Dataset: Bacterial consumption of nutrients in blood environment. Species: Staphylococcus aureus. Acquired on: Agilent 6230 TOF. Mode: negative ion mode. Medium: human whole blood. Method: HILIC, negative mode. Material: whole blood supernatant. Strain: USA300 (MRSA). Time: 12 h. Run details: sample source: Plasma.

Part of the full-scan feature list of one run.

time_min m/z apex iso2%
2.16 699.187 3.7e4 13
2.21 292.035 7.9e4 -
2.21 293.025 5.3e4 -
2.21 417.937 5.1e4 -
2.23 115.919 3.8e4 -
2.25 249.016 1.4e5 -
2.25 444.975 7.3e4 14
2.25 472.012 5.5e4 16
2.26 124.006 4.1e5 -
2.26 221.983 2.4e5 -
2.26 195.047 4.6e4 -
2.26 346.999 4.0e4 -
2.33 453.195 3.6e4 -
2.35 551.176 7.1e4 -
2.36 197.806 6.0e4 -
2.36 195.809 5.1e4 -
2.41 983.992 6.8e4 -
2.41 182.032 4.8e4 -
2.43 159.969 4.1e5 -
2.43 199.036 2.4e5 38
2.43 135.969 1.7e5 -
2.43 175.980 9.5e4 -
2.43 501.145 5.7e4 -
2.43 522.317 4.0e4 -
2.45 311.167 6.0e5 7
2.45 325.183 4.8e5 7
2.45 297.151 2.3e5 -
2.45 339.199 1.6e5 9
2.45 124.984 1.5e5 -
2.45 226.055 1.4e5 -
2.45 487.129 6.8e4 56
2.45 771.500 5.1e4 24
2.45 785.516 3.6e4 -
2.45 471.133 3.4e4 -
2.46 982.989 3.1e5 -
2.46 231.933 6.8e4 -
2.48 250.972 3.9e4 -
2.50 292.922 9.3e5 -
2.50 409.144 9.2e5 9
2.50 423.160 7.6e5 10
2.50 194.944 6.4e5 -
2.50 395.128 3.6e5 8
2.50 437.175 2.7e5 9
2.50 412.881 1.3e5 -
2.50 630.816 5.7e4 -
2.50 234.988 5.0e4 -
2.50 217.029 3.7e4 -
2.50 473.118 3.3e4 -
2.51 215.031 1.0e5 -
2.51 390.894 5.4e4 -
2.51 510.858 5.2e4 -
2.56 578.284 4.7e4 -
2.61 294.004 2.4e5 6
2.61 576.268 4.1e4 -
2.63 1065.924 5.7e4 -
2.63 196.893 5.6e4 -
2.66 196.027 1.9e5 -
2.66 574.254 4.3e4 -
2.70 550.253 3.5e4 -
2.71 145.922 5.1e4 -
2.76 621.228 4.3e4 -
2.78 453.102 5.5e4 -
2.78 314.904 4.8e4 -
2.78 532.839 4.8e4 -
2.78 551.080 3.6e4 -
2.83 391.101 5.1e4 40
2.83 135.026 3.5e4 -
2.86 196.928 3.8e4 -
2.93 196.914 4.2e4 -
3.00 61.988 3.6e6 -
3.00 195.809 4.6e4 -
3.00 221.953 3.3e4 -
3.06 132.866 5.2e4 -
3.13 153.867 1.0e5 -
3.20 182.030 7.8e4 -
3.21 155.864 6.8e4 -
3.25 221.980 6.4e4 -
3.26 124.006 1.1e5 -
3.33 136.890 1.5e5 -
3.38 601.138 4.8e4 -
3.39 134.893 3.8e5 -
3.39 539.137 7.3e4 38
3.39 136.944 6.9e4 -
3.39 549.166 3.4e4 -
3.49 495.302 1.7e5 -
3.49 192.030 3.5e4 -
3.51 497.302 7.2e4 -
3.54 496.305 6.4e4 -
3.56 522.321 1.1e5 10
3.56 735.453 4.7e4 -
3.68 762.472 3.9e4 -
3.73 215.030 1.5e5 30
3.73 242.051 6.2e4 -
3.73 219.958 4.2e4 -
3.73 208.938 4.1e4 -
3.73 598.515 3.4e4 -
3.78 239.944 8.1e4 -
3.78 570.134 4.2e4 -
3.78 216.924 3.6e4 -
3.79 241.940 3.3e4 -
3.83 161.967 8.8e4 -
3.83 237.953 7.6e4 -
3.83 192.939 5.3e4 -
3.84 214.925 9.7e4 -
3.84 221.953 5.6e4 -
3.89 292.914 1.5e5 -
3.89 294.898 7.8e4 -
3.89 319.917 6.4e4 -
3.89 276.909 5.5e4 -
3.89 317.921 4.3e4 -
3.89 301.925 3.4e4 -
3.91 196.931 6.5e4 -
4.01 487.304 1.2e5 35
4.01 514.323 5.2e4 -
4.11 826.558 1.2e5 -
4.11 816.530 5.3e4 -
4.16 818.537 3.5e4 -
4.24 828.572 5.3e4 -
4.31 126.986 7.0e4 -
4.34 802.558 1.4e5 -
4.39 142.977 4.5e5 -
4.39 214.954 5.4e4 -
4.39 792.529 5.3e4 44
4.39 870.546 3.9e4 23
4.41 100.967 9.0e4 -
4.43 212.963 7.6e5 -
4.44 144.976 5.4e5 -
4.44 294.905 3.4e4 -
4.51 98.971 1.4e5 -
4.51 134.891 7.9e4 -
4.51 119.946 3.4e4 -
4.53 145.976 3.7e4 -
4.54 311.037 5.0e4 -
4.54 140.985 4.4e4 -
4.56 210.968 1.1e6 -
4.56 274.943 1.6e5 -
4.56 354.916 6.4e4 -
4.56 267.010 4.0e4 -
4.59 272.950 2.2e5 -
4.61 146.968 2.5e5 -
4.61 211.969 9.1e4 -
4.68 134.863 5.8e4 -
4.69 779.206 5.2e4 -
4.71 701.190 1.4e5 41
4.71 711.219 1.0e5 10
4.71 665.213 3.5e4 -
4.74 292.934 1.6e5 -
4.74 263.070 4.6e4 -
4.78 370.914 8.2e4 41
4.78 368.919 3.8e4 -
4.79 290.940 2.8e5 -
4.79 132.029 2.7e5 -
4.79 328.116 1.9e5 -
4.79 288.945 1.2e5 -
4.79 355.135 1.1e5 -
4.79 134.887 1.0e5 -
4.79 330.114 6.8e4 -
4.79 352.922 6.6e4 -
4.79 292.139 5.7e4 -
4.79 136.885 3.7e4 -
4.79 314.100 3.4e4 -
4.81 146.044 1.2e5 -
4.81 406.132 9.4e4 -
4.83 132.867 1.1e5 -
4.83 251.028 9.5e4 -
4.83 270.954 5.7e4 -
4.83 286.952 3.5e4 -
4.83 275.087 3.4e4 -
4.84 573.319 1.8e5 10
4.84 197.962 1.7e5 -
4.84 222.954 3.3e4 -
4.86 813.469 7.2e4 20
4.86 159.075 6.7e4 -
4.86 286.026 5.4e4 -
4.86 300.050 5.3e4 -
4.86 148.043 5.2e4 -
4.86 204.966 4.7e4 -
4.88 226.044 1.8e5 -
4.88 237.086 9.1e4 -
4.88 129.975 7.4e4 -
4.88 649.512 6.8e4 10
4.88 223.043 6.4e4 -
4.88 216.026 3.9e4 -
4.88 249.962 3.4e4 -
4.89 248.039 3.4e5 -
4.89 266.060 3.4e4 -
4.91 505.331 1.7e5 9
4.91 459.325 1.4e5 10
4.91 134.046 1.3e5 -
4.91 180.052 8.1e4 -
4.91 112.040 7.3e4 -
4.91 745.482 4.9e4 17
4.94 180.971 3.9e5 -
4.94 119.035 1.9e5 -
4.94 700.480 3.7e4 -
5.03 132.922 3.7e4 -
5.26 216.933 3.3e4 74
5.31 860.845 6.9e4 -
5.36 928.833 5.5e4 -
5.36 1064.807 3.8e4 -
5.39 996.820 4.7e4 -
5.41 588.896 1.6e5 -
5.41 724.871 1.1e5 -
5.76 540.329 3.9e4 -
6.16 723.501 1.1e5 -
6.19 792.858 9.4e4 -
6.19 791.488 6.6e4 14
6.19 690.877 3.6e4 -
6.21 656.883 1.4e5 -
6.21 724.504 4.8e4 -
6.31 452.921 1.3e5 5
6.36 699.476 6.7e4 -
6.38 520.908 1.6e5 -
6.39 384.934 1.7e5 -
6.53 316.946 1.2e5 -
6.71 745.482 3.6e4 -
6.98 808.832 3.4e4 13
7.09 672.857 4.8e4 -
7.09 740.845 4.3e4 -
7.13 301.000 3.6e4 -
7.14 216.933 4.1e4 85
7.16 604.870 5.2e4 -
7.36 536.882 5.2e4 13
7.47 468.895 5.0e4 -
7.47 756.819 3.3e4 -
7.57 688.831 3.8e4 -
7.59 723.500 3.5e4 -
7.61 400.908 5.0e4 -
8.06 348.894 3.8e4 -
8.07 636.818 3.5e4 -
8.17 416.882 3.7e4 -
8.29 484.869 4.1e4 -
8.51 949.670 6.2e4 20
8.77 620.844 4.1e4 -
8.89 552.856 3.9e4 -
8.91 332.920 5.6e4 -
9.11 604.870 3.4e4 -
9.54 321.081 4.4e4 -
9.54 239.016 4.2e4 14
9.56 347.096 4.0e5 3
9.56 337.075 4.1e4 -
9.59 233.098 7.4e4 -
9.62 279.108 1.4e5 -
9.94 280.907 3.5e4 -
10.01 128.958 1.8e5 -
10.17 196.946 1.3e5 -
10.22 459.325 1.4e5 -
10.24 262.089 4.4e4 -
10.27 573.318 8.6e4 12
10.34 144.976 2.4e5 -
10.39 330.077 7.4e4 -
10.46 98.971 7.3e4 -
10.46 100.967 5.0e4 -
10.51 378.102 3.6e4 -
10.62 218.935 4.2e4 -
10.81 264.933 1.3e5 9
11.02 347.096 2.7e5 2
11.02 337.076 3.4e4 -
11.04 279.108 8.0e4 -
11.12 218.938 4.3e4 -
11.16 342.163 1.5e5 -
11.27 216.933 5.6e4 -
11.36 718.303 8.7e4 41
11.42 154.061 1.5e5 -
11.42 222.048 1.0e5 -
11.42 330.077 9.7e4 -
11.42 290.036 8.7e4 -
11.42 268.054 3.5e4 -
11.47 126.986 7.3e4 -
11.54 180.972 6.3e5 -
11.55 267.056 4.1e4 -
11.55 136.986 3.3e4 -
11.59 129.975 1.7e5 -
11.59 216.933 4.1e4 -
11.60 102.956 7.6e4 -
11.64 316.946 4.9e4 -
11.65 202.967 5.4e4 -
11.67 248.960 1.0e6 2
11.67 119.035 4.6e5 -
11.67 213.084 1.1e5 -
11.67 215.020 4.2e4 -
11.69 281.072 4.4e5 2
11.69 307.149 7.8e4 -
11.69 313.184 7.7e4 -
11.69 145.096 3.9e4 -
11.70 212.964 1.4e5 -
11.70 230.074 1.1e5 -
11.70 204.966 7.7e4 28
11.72 234.031 7.1e4 -
11.74 218.957 3.7e4 -
11.75 254.960 1.1e5 -
11.75 270.955 8.6e4 86
11.75 186.972 5.2e4 -
11.77 233.028 6.9e5 -
11.77 140.985 1.4e5 -
11.77 342.163 3.5e4 -
11.79 142.981 3.6e5 -
11.79 208.972 7.8e4 -
11.79 311.167 3.6e4 -
11.80 210.968 5.3e5 -
11.80 134.865 5.8e4 -
11.80 132.867 5.7e4 -
11.80 182.029 3.4e4 -
11.82 61.989 5.1e5 -
11.82 197.962 3.7e5 -
11.82 146.967 1.1e5 -
11.82 132.952 4.4e4 -
11.82 159.976 4.0e4 -
11.84 158.979 1.5e5 -
11.84 982.989 1.3e5 5
11.84 170.943 7.5e4 -
11.87 160.841 8.5e4 -
11.87 170.868 8.2e4 63
11.87 162.838 7.8e4 -
11.87 119.946 3.7e4 -
12.14 180.861 2.2e5 70
12.14 178.863 1.9e5 -
12.14 136.870 8.4e4 67
12.14 134.873 7.9e4 -
12.14 184.856 5.9e4 -
12.14 176.826 4.5e4 -
12.15 170.832 4.5e5 78
12.15 168.835 3.0e5 -
12.15 174.827 1.7e5 -
12.20 288.935 6.8e4 -
12.29 232.950 6.4e4 -
12.34 304.913 1.1e5 -
12.35 434.870 4.3e4 11
12.50 174.955 3.8e5 -
12.50 372.900 4.0e4 -
12.54 206.966 5.4e4 -
12.59 178.973 4.7e4 -
12.60 152.977 6.4e4 -
12.70 240.955 4.2e4 -
12.72 154.973 3.2e5 -
12.72 230.955 2.3e5 -
12.74 214.960 2.0e5 12
12.74 282.936 6.6e4 -
12.74 266.939 6.4e4 -
12.75 188.960 8.8e4 -
12.75 256.947 6.0e4 -
12.75 128.973 4.5e4 -
12.77 280.937 8.5e4 -
12.80 264.942 1.7e5 -
12.82 290.941 5.3e4 -
12.94 160.841 4.8e4 -
12.94 162.838 4.0e4 -
12.95 238.943 5.3e4 -
12.99 298.935 5.2e4 -
12.99 222.951 5.2e4 -
12.99 274.947 4.6e4 25
12.99 314.925 3.4e4 -
13.25 155.007 6.2e4 -
13.95 192.938 3.4e4 -
14.85 182.030 3.8e4 -
15.65 164.930 3.5e4 -
15.92 96.961 1.3e5 -
